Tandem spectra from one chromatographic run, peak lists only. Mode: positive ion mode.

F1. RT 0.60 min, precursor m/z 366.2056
++++ [>60%]: m/z 110.044
+++ [25-60%]: m/z 166.040	234.108	251.135
++ [5-25%]: m/z 86.066	105.042	111.047	120.054	138.041	156.055	169.076	178.114	181.077	190.114	203.084	223.139	235.104	253.115
+ [<5%]: m/z 95.031	136.051	167.042	252.139

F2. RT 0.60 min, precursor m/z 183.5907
++++ [>60%]: m/z 110.044
++ [5-25%]: m/z 83.029	86.066	93.015
+ [<5%]: m/z 69.037	70.032	95.032	111.047	116.044	125.045	138.104	156.054	162.081	181.076

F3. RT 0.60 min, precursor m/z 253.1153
++++ [>60%]: m/z 110.044
+++ [25-60%]: m/z 195.094
++ [5-25%]: m/z 82.021	83.029	93.015	120.054	125.045	166.040	167.097	178.114	196.097	223.139	251.136
+ [<5%]: m/z 70.032	84.050	86.065	95.031	98.032	111.047	156.055	194.110	234.107

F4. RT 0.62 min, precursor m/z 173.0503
++++ [>60%]: m/z 130.040	173.050
+++ [25-60%]: m/z 145.052
++ [5-25%]: m/z 103.026	128.024	131.043	133.027	146.037
+ [<5%]: m/z 77.007	102.019	104.022	118.039	129.030	155.038	156.021	156.045	161.025

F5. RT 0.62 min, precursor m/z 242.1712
++++ [>60%]: m/z 141.078	225.144
+++ [25-60%]: m/z 84.050	86.065	112.048	113.080	152.121	181.077	197.146
++ [5-25%]: m/z 70.031	85.009	96.052	110.042	113.008	120.055	125.046	129.078	169.076	170.084	180.119	226.146	242.172

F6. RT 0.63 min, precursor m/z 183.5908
++++ [>60%]: m/z 110.044
++ [5-25%]: m/z 83.029	86.065	93.014	156.054
+ [<5%]: m/z 70.032	81.014	84.051	95.031	111.048	111.068	112.000	116.044	120.054	124.994	125.043	130.980	136.991	138.040	138.105	162.080	181.076

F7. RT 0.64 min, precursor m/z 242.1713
++++ [>60%]: m/z 113.080	141.078	225.143
+++ [25-60%]: m/z 84.050	86.066	112.048	152.120	197.146
++ [5-25%]: m/z 70.032	85.009	96.052	113.007	114.015	120.055	125.046	129.077	169.077	170.084	180.118	181.077	226.146	242.170

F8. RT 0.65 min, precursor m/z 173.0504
++++ [>60%]: m/z 130.040	173.050
+++ [25-60%]: m/z 145.053
++ [5-25%]: m/z 103.026	128.024	129.030	131.043	133.028	146.037
+ [<5%]: m/z 91.024	105.030	118.040	132.019	146.056	147.038	155.040	156.023	156.046	161.026	171.039

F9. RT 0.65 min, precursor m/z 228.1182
++++ [>60%]: m/z 113.080	141.078
++ [5-25%]: m/z 70.032	84.013	84.049	85.009	86.066	96.051	113.008	125.045	159.070	169.076	181.077	211.091
+ [<5%]: m/z 69.035	114.083	120.055	124.050	134.999	142.082	153.081	182.081

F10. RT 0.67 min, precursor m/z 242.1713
++++ [>60%]: m/z 113.080	141.079	225.143
+++ [25-60%]: m/z 84.050	86.065	112.049	152.121	197.146
++ [5-25%]: m/z 85.009	96.052	110.044	113.007	114.015	129.077	169.076	170.083	180.119	181.076	198.151	226.146	242.171
+ [<5%]: m/z 124.050

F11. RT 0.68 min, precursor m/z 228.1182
++++ [>60%]: m/z 141.078
+++ [25-60%]: m/z 113.080
++ [5-25%]: m/z 70.032	84.013	85.009	86.066	96.051	113.008	125.046	142.082	169.076	181.077	211.090
+ [<5%]: m/z 71.035	84.049	114.083	120.055	124.050	143.050	159.070	182.080	209.074

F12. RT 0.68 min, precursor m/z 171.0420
++++ [>60%]: m/z 130.040
+++ [25-60%]: m/z 145.052
++ [5-25%]: m/z 70.032	103.025	128.024	129.034	133.028	146.038	161.025
+ [<5%]: m/z 77.006	86.066	96.050	102.018	108.040	109.048	118.040	131.044	134.034	155.038	156.044	169.073	171.040

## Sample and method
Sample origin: Staphylococcus sp.
Acquired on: impact HD
Sample: material: culture extract of skin isolate; setting: human skin isolate; extract: SPE HLB, 100% MeOH elution; medium: TSB
Title: Human Skin Microbiome Isolates
